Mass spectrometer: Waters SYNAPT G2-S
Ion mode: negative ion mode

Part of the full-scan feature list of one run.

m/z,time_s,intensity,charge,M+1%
694.633,763,1.6e3,1,59
794.566,763,1.6e3,1,48
793.554,763,1.4e3,-,-
409.310,763,1.3e3,-,-
753.559,763,1.3e3,-,-
844.685,763,1.2e3,1,56
724.524,763,1.1e3,1,41
862.660,763,1.0e3,1,54
527.296,763,9.1e2,-,-
771.512,763,8.9e2,1,62
762.505,763,8.5e2,-,-
341.269,763,8.3e2,-,-
736.488,763,8.0e2,-,-
817.652,763,7.4e2,-,-
664.621,763,7.3e2,-,-
601.520,763,7.2e2,-,-
890.689,763,7.2e2,1,43
694.479,763,6.9e2,1,44
880.659,763,6.3e2,-,-
608.524,763,6.2e2,-,-
711.629,763,6.1e2,-,-
692.619,763,5.8e2,-,-
760.522,763,5.7e2,-,-
674.509,763,4.6e2,-,-
787.509,763,4.3e2,-,-
788.515,763,4.3e2,-,-
736.525,763,4.2e2,1,53
852.627,763,4.2e2,1,66
772.580,763,4.2e2,-,-
832.534,763,4.1e2,-,-
869.528,763,4.1e2,-,-
888.559,763,4.0e2,-,-
860.545,763,3.8e2,-,-
804.590,764,1.7e3,1,62
816.654,764,1.4e3,1,25
828.486,764,1.1e3,1,46
779.579,764,9.9e2,-,-
529.311,764,9.5e2,1,27
769.503,764,9.4e2,-,-
746.559,764,9.2e2,-,-
803.566,764,7.8e2,-,-
520.376,764,7.5e2,-,-
729.525,764,5.6e2,1,58
685.607,764,5.5e2,-,-
477.244,764,5.5e2,-,-
868.501,764,4.5e2,-,-
833.510,764,4.2e2,-,-
789.511,764,3.9e2,-,-
898.583,765,5.8e2,-,-
854.588,766,9.9e2,-,-
379.321,766,8.1e2,-,-
359.152,769,8.2e2,-,-
427.215,769,7.4e2,-,-
610.540,770,2.3e3,1,38
602.511,770,4.7e2,-,-
832.600,770,4.5e2,1,51
715.499,771,7.9e2,-,-
564.533,771,5.9e2,1,46
585.327,771,4.0e2,-,-
600.511,772,1.3e3,-,-
770.574,772,6.4e2,-,-
341.003,772,4.3e2,-,-
826.464,773,8.7e2,-,-
795.504,773,4.0e2,-,-
799.590,775,6.8e2,-,-
848.458,776,4.0e2,-,-
255.233,777,1.2e3,1,17
840.457,777,6.7e2,-,-
868.456,777,5.6e2,-,-
664.456,777,4.9e2,-,-
225.150,777,4.1e2,-,-
845.679,777,4.0e2,-,-
568.492,778,4.4e2,1,46
653.509,779,6.2e2,-,-
695.481,779,3.9e2,-,-
819.515,780,4.5e2,-,-
662.440,781,1.7e3,-,-
552.499,781,1.0e3,1,57
786.505,781,9.0e2,-,-
898.578,781,5.5e2,-,-
483.276,781,4.7e2,-,-
685.613,781,4.4e2,-,-
846.512,781,4.0e2,1,33
383.352,782,3.5e3,1,29
764.520,782,2.5e3,1,59
588.475,782,1.3e3,1,44
720.495,782,4.1e2,-,-
721.494,782,4.0e2,-,-
875.580,783,6.4e2,-,-
745.490,783,4.2e2,-,-
160.935,783,3.9e2,-,-
730.548,783,3.7e2,-,-
728.522,784,9.9e2,1,52
480.302,784,5.4e2,-,-
213.016,784,4.9e2,-,-
780.575,784,4.4e2,-,-
763.502,784,4.0e2,-,-
508.340,785,1.4e3,1,28
799.584,785,7.4e2,-,-
738.508,785,6.8e2,-,-
